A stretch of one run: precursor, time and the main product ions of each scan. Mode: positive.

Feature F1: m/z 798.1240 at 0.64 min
160.0760;100
161.0806;28
622.0266;15
177.1017;10
472.2354;4
215.1409;4
106.9373;4
160.0274;4
276.0564;4
394.0897;4
682.8876;4
115.0553;4
185.0447;4
241.1207;4
455.1910;4
556.3311;4
752.0925;4
120.0838;4
129.0595;4
162.0814;4
171.1172;4
231.0941;4
343.0522;4
543.0624;4
387.0609;4
569.0043;4
569.9975;4
623.0278;4

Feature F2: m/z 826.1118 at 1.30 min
622.0267;100
188.0718;49
623.0355;25
205.1002;12
621.9384;11
189.0731;9
204.1282;8
415.9815;8
190.0830;8
621.9010;8
624.0385;8
490.4860;7
442.2386;6
106.0249;6
124.0417;6
132.9845;6
570.9199;6
767.0970;6
142.0700;6
557.4539;6
146.0617;5
206.1032;5
539.9950;5
640.0721;5
808.0166;5
203.0536;5

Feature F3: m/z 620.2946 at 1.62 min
540.0064;100
477.9897;39
558.0168;27
393.9715;22
475.9957;20
455.9884;20
413.9759;20
415.9727;17
331.9552;10
541.0085;10
351.9597;9
457.9828;8
289.9432;7
125.9927;7
353.9555;6
291.9393;6
373.9654;5
290.9268;5
269.9380;5
411.9803;4
287.9488;4
329.9601;4
309.9507;4
371.9676;4
559.0183;4
292.9259;4
494.0057;4
248.9809;4

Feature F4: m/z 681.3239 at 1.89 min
230.1140;100
201.0881;29
120.0792;22
173.1291;20
226.1164;19
339.2019;18
86.0972;17
203.1129;17
235.1059;15
452.2804;15
284.1600;14
136.0750;14
201.1253;14
270.1091;14
213.0897;13
234.1498;12
312.2023;12
231.1143;12
244.1662;12
343.1960;11
217.1211;11
133.0596;11
183.1505;11
173.0934;11
311.2068;11
181.0967;11
187.1099;11
199.0722;10

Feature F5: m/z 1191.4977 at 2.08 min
462.2668;100
480.2773;63
498.2872;54
463.2699;29
481.2794;20
499.2902;20
516.2969;14
1013.5751;13
337.2524;13
1031.5872;12
1032.5867;9
1111.5442;8
1014.5788;6
478.2606;6
464.2662;6
482.2796;6
1112.5455;5
500.2885;4
517.3000;4
514.2817;4
1015.5783;4
1033.5911;4
1093.5337;3
460.2496;3
1029.5702;3
496.2708;2
338.2564;2
479.2651;2

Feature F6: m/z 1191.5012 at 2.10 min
462.2666;100
480.2763;72
498.2871;63
463.2691;30
481.2798;19
499.2898;18
516.2991;17
1013.5751;12
1031.5876;11
337.2518;10
1111.5427;8
1014.5820;8
1032.5890;7
464.2662;7
482.2782;7
500.2899;5
1112.5452;5
1015.5727;4
1033.5900;4
1093.5309;4
517.3014;3
995.5671;3
1113.5491;3
478.2619;2
338.2537;2
1094.5319;2
319.2417;2
996.5663;2

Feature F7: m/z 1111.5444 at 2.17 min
462.2662;100
480.2764;68
498.2862;39
463.2687;31
481.2816;22
337.2537;16
499.2896;12
516.2961;10
464.2663;10
1031.5863;6
338.2578;6
482.2796;5
187.1071;5
126.0221;4
1032.5830;3
213.1609;3
1033.6019;3
465.2708;3
483.2788;2
1013.5795;2
596.2490;2
303.1710;2
500.2895;2
227.1414;2
319.2381;2

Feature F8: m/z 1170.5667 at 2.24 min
591.3166;100
592.3194;45
593.3300;31
343.1649;14
594.3329;10
467.2393;5
480.2736;4
462.2646;3
464.2812;3
466.2343;3
463.2669;3
468.2475;2
469.2549;2
344.1708;2
303.1697;2
589.3029;2

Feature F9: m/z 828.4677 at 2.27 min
462.2653;100
480.2744;53
337.2517;52
463.2722;27
481.2804;22
464.2729;17
319.2408;13
498.2893;10
267.1760;9
338.2560;9
227.1415;8
213.1652;7
482.2858;7
126.0207;6
159.1176;6
231.1737;5
355.2683;5
368.1874;5
332.1963;5
346.1449;5
516.3009;5
203.1420;5
338.1230;5
313.1831;4
345.1411;4
505.2818;4
290.1437;4
320.2455;4

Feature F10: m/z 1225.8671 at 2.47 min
373.2751;100
355.2644;66
374.2776;32
391.2844;17
356.2672;15
337.2529;5
817.5798;4
392.2872;4
375.2795;3
373.2348;3
818.5837;2

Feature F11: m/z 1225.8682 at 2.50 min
407.2786;100
389.2688;84
353.2477;63
373.2729;51
390.2718;39
371.2581;39
408.2821;39
355.2617;32
354.2512;25
372.2617;18
374.2761;15
391.2772;14
409.2840;11
335.2365;10
356.2659;8
814.5504;7
813.5483;6
815.5575;4
271.1694;4
336.2387;4
337.2515;4
245.1536;3
375.2803;3
816.5658;3
392.2809;3
410.2862;2

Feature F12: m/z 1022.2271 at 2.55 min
373.2743;100
391.2845;68
355.2639;66
374.2770;20
356.2665;16
392.2871;15
337.2524;7
817.5797;4
159.1173;3
375.2799;3
393.2896;2
818.5833;2
357.2693;2

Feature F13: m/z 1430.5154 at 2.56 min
373.2735;100
391.2839;93
355.2633;39
392.2870;29
374.2761;29
817.5807;20
356.2666;11
818.5820;11
393.2908;5
337.2522;5
375.2793;4
819.5862;4

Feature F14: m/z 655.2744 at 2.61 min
655.2741;100
180.1027;7
653.3470;3
596.2578;3
269.1123;3
152.0788;3
151.0802;3
184.0761;3
266.1189;3
121.1015;3
303.1629;3
373.2673;3
290.1579;2
313.1797;2
192.1012;2
261.1494;2
317.1483;2
215.1470;2
353.2509;2
523.2364;2
301.1543;2
441.2700;2
597.2616;2
93.0713;2
250.1836;2
293.1779;2
300.1335;2
428.1398;2

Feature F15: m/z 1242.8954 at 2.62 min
373.2753;100
426.3219;31
374.2779;26
817.5811;23
818.5842;10
391.2844;9
355.2639;9
427.3243;8
799.5705;4
373.2376;3
375.2798;3
431.2768;3
819.5853;3
392.2874;2
800.5724;2
356.2675;2

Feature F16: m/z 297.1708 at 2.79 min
166.0868;100
180.1030;75
131.0728;63
136.0759;34
271.1453;33
125.0831;32
110.0589;29
164.0684;24
120.0798;23
126.0897;18
225.1366;16
107.0737;15
132.0797;15
154.0776;14
167.0887;14
134.0988;12
123.0577;11
140.0819;11
148.0771;10
212.1251;10
285.1627;10
138.0906;9
96.0783;9
211.1236;9
226.1380;9
286.1611;9
111.0581;9
181.1099;9

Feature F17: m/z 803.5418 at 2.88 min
413.2648;100
184.0726;31
411.2509;30
414.2682;24
412.2503;17
355.2604;14
473.3265;12
180.1002;12
416.2498;12
373.2787;11
372.2820;11
480.2162;11
229.1166;11
209.1316;10
215.0712;10
487.2633;10
474.7379;10
146.0953;9
372.1514;9
167.1114;9
299.1133;9
303.1668;9
357.2081;9
357.2767;9
427.3186;9
151.1153;8
252.0996;8
254.0987;8

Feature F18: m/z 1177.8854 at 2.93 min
357.2785;100
358.2816;40
375.2896;17
373.2738;10
184.0743;10
355.2664;9
339.2686;8
229.1864;7
391.2819;6
437.2988;6
204.0933;5
377.2960;5
599.4993;5
376.2854;5
135.1173;5
332.1128;4
166.0625;4
108.0833;4
398.1720;4
371.2606;4
359.2847;4
1018.1676;4
215.0859;4
285.1730;4
308.1361;4
484.6865;4
1047.4132;4
399.1244;4

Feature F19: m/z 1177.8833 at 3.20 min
357.2798;100
358.2825;23
375.2895;16
785.5906;15
786.5936;8
339.2684;5
376.2925;4
767.5804;3
359.2853;2

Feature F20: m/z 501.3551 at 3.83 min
501.3521;100
499.3366;25
277.1740;22
104.1069;13
445.2700;13
184.0746;11
187.1122;10
302.1724;9
207.0691;9
86.0987;9
107.0918;9
184.0302;9
213.0491;9
441.3011;9
210.0655;8
93.0694;8
134.1011;8
209.1144;8
444.2622;8
185.1277;8
422.7836;8
459.2286;8
137.1012;8
456.1873;8
105.1123;7
191.0022;7
265.9940;7
273.1617;7

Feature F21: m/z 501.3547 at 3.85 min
501.3509;100
499.3292;16
499.3804;14
443.2578;10
459.2486;6
277.1764;6
456.1916;6
186.0754;6
287.1232;6
177.1000;6
262.2285;6
149.1315;6
444.2610;6
110.1049;5
169.0887;5
119.0886;5
157.1023;5
206.1932;5
252.1596;5
475.2107;5
161.0960;5
193.0557;5
224.0675;5
267.9640;5
190.0378;5
217.0850;5
218.1926;5
236.1425;5

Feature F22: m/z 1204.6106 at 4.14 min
613.2986;100
614.3011;42
325.1521;39
313.1530;37
615.3048;11
326.1559;10
314.1559;8
202.0853;7
488.2145;5
311.1358;3
281.1628;2

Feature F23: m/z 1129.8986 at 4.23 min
359.2945;100
360.2976;21
341.2835;12
323.2722;4
195.1381;4
342.2880;4
149.1330;4
223.1699;4
177.1644;3
209.1543;3
263.2015;3
169.1222;3
361.2987;3
249.1851;3
245.2272;3
163.1482;3
191.1794;2
181.1221;2
277.2143;2
205.1967;2

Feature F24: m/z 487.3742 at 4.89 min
487.3718;100
485.3606;12
197.0790;10
321.2699;7
146.0809;7
301.1903;7
485.2979;6
120.0686;5
305.1640;5
185.1369;5
263.1065;5
359.4010;5
298.8414;5
182.0628;5
306.0898;5
121.0964;5
149.0222;5
187.1065;5
484.7303;5
484.3415;3
469.3632;3

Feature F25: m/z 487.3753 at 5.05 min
487.3731;100
149.1000;10
469.3673;10
240.2248;9
156.0534;8
160.8889;7
201.1631;7
163.0304;7
159.0779;7
135.1172;7
298.1257;7
347.1956;7
393.2244;7
162.0555;7
191.1467;6
267.1303;6
485.2899;5
485.3983;5

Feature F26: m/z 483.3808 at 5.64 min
483.3799;100
321.2787;9
194.1277;7
453.3760;5
322.2735;4
130.0887;3
313.3020;3
84.0527;3
289.0637;3
403.2487;3
289.3583;2
337.1801;2
481.3621;2
426.2717;2
141.0916;2
481.3102;2
119.0844;2
469.4027;2
465.3323;2
453.2878;2
218.1510;2

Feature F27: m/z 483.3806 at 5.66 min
483.3789;100
321.2755;8
453.3616;5
166.0958;5
119.0800;4
126.0168;4
81.0672;3
227.0404;3
469.4076;3
203.0685;3
129.0618;3
308.2747;3
321.2329;3
194.1336;3
387.2569;3
112.0758;3
286.2164;3
451.4153;3
165.0912;2
481.3663;2
468.3985;2

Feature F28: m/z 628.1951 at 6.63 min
355.0689;100
299.0614;86
223.0639;77
225.0432;67
356.0689;40
285.0107;33
281.0502;24
359.0263;23
371.0985;21
300.0647;20
357.0675;17
303.0207;17
360.0302;15
227.0357;15
267.9989;12
429.0876;12
373.0822;12
358.0673;12
167.0549;12
267.0015;11
286.0103;11
224.0625;10
341.0241;9
447.1144;9
301.0622;9
287.0053;9
625.0241;8
315.1964;8

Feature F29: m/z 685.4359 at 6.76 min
685.4371;100
495.2746;12
609.4042;9
496.2718;7
665.4493;7
608.3879;7
192.0775;7
133.1027;7
167.1445;6
649.6235;6
563.3940;6
164.0082;6
282.2900;6
285.2939;6
552.3340;6
199.1515;5
301.1588;5
545.4642;5
149.0976;5
264.2675;5
300.2884;5
545.3851;5
551.3109;4
184.0762;4
666.6416;4
388.1319;4
552.2892;4
339.2952;4

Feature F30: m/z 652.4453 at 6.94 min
218.1545;100
435.2993;76
436.3021;29
219.1567;16
282.2748;5
437.3029;4
174.0918;3
264.2596;3
302.3091;2
379.2245;2
636.4301;2
97.1024;2
135.1149;2
266.2851;2
159.0804;2

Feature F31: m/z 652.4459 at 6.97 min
218.1551;100
435.3000;44
219.1595;18
436.3004;16
109.1022;10
264.2707;8
265.2730;8
178.1248;8
636.3589;7
282.2863;6
436.2443;6
636.6343;6
633.6491;6
158.1024;5
368.3961;5
518.4467;5
177.1134;5
377.2473;5
105.0695;5
334.2319;5
149.1438;5
164.9251;5
437.3138;5
641.9319;5
125.0938;5
135.1219;5
634.5166;5
632.6238;4

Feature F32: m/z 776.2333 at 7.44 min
355.0708;100
299.0622;80
223.0638;65
359.0289;56
356.0692;40
371.1036;31
285.0125;27
167.0550;26
300.0648;24
184.0757;24
373.0827;23
341.0218;23
429.0872;20
297.0811;20
360.0277;19
357.0703;18
372.1048;17
281.0524;16
266.9959;15
225.0455;14
430.0907;14
239.0944;13
301.0583;12
303.0192;12
286.0091;12
224.0623;10
503.1147;10
269.9757;10

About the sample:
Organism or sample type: Mus musculus
Instrument: impact
Study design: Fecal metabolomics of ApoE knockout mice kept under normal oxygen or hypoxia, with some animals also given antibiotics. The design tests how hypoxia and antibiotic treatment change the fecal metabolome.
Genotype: ApoE knockout
Material: feces
Data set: ApoE-Knockout Mice Hypoxia Antibiotics
Repository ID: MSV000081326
